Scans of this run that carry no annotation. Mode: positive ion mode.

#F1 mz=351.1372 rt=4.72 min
high:
158.063
mid:
115.020
low:
96.081, 98.060, 99.068, 100.075, 112.019, 114.036, 116.023, 120.076, 123.029, 125.084, 140.053, 141.039, 159.066, 160.061, 174.092, 175.089, 206.065

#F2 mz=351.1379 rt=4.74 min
high:
158.063
mid:
115.021
low:
85.065, 98.061, 99.069, 112.021, 114.036, 120.081, 124.074, 125.084, 140.051, 141.037, 159.067, 160.062, 166.087, 174.092, 175.090, 267.081, 351.136

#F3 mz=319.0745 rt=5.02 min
high:
172.007
mid:
153.994, 273.069
low:
111.984, 173.009, 174.005, 255.062, 272.141, 274.074

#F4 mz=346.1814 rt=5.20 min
high:
232.111, 346.180
mid:
233.115
low:
189.007

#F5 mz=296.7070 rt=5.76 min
high:
273.705
mid:
110.071, 274.204
low:
109.066, 136.086, 146.073, 164.081, 274.707, 291.282, 296.706

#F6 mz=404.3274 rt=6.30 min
high:
331.310, 404.327
mid:
332.312, 358.323, 360.340
low:
95.060, 341.298, 343.322, 359.320, 361.332

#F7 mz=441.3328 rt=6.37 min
high:
441.333
low:
349.284, 350.285, 363.302, 364.303, 378.326, 379.289, 393.308, 394.318, 405.310, 406.309, 423.324, 424.328

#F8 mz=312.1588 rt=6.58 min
high:
141.068, 169.065
mid:
131.049, 197.061, 199.074, 227.070
low:
103.055, 112.077, 138.091, 142.072, 149.058, 159.044, 161.058, 164.105, 169.035, 170.070, 185.063, 198.061, 200.081, 228.073, 312.159

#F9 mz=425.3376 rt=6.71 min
high:
381.313, 425.338
mid:
363.302, 382.315
low:
335.303, 364.310, 423.323

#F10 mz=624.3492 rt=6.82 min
high:
622.029
low:
363.290, 477.990, 540.006, 558.017

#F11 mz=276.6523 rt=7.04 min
high:
184.074
mid:
104.106, 112.991, 131.003, 149.012, 154.941, 172.953, 198.968, 216.979, 228.975
low:
86.097, 139.030, 167.085, 180.959, 210.967, 258.043

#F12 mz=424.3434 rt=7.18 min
high:
379.331, 424.348
mid:
85.029, 144.100, 361.321, 377.318, 380.336, 421.341
low:
95.085, 97.099, 189.168, 263.238, 321.328, 323.308, 331.312, 332.318, 359.304, 360.309, 361.357, 362.324, 362.363, 378.325, 381.349, 405.355, 422.344

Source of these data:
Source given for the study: food metagenome
MS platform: maXis
Preparation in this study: Standard ethanol extraction of food; C18 reversed-phase UHPLC, Bruker maXis Impact, positive polarity LC-MS/MS.
Material: Pork_NS_as_to_cut_cooked_NS_as_to_fat_eaten
Extract: ethanol
Method: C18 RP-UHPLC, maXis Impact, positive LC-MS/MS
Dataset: GFOP - Food - Plate13 complex
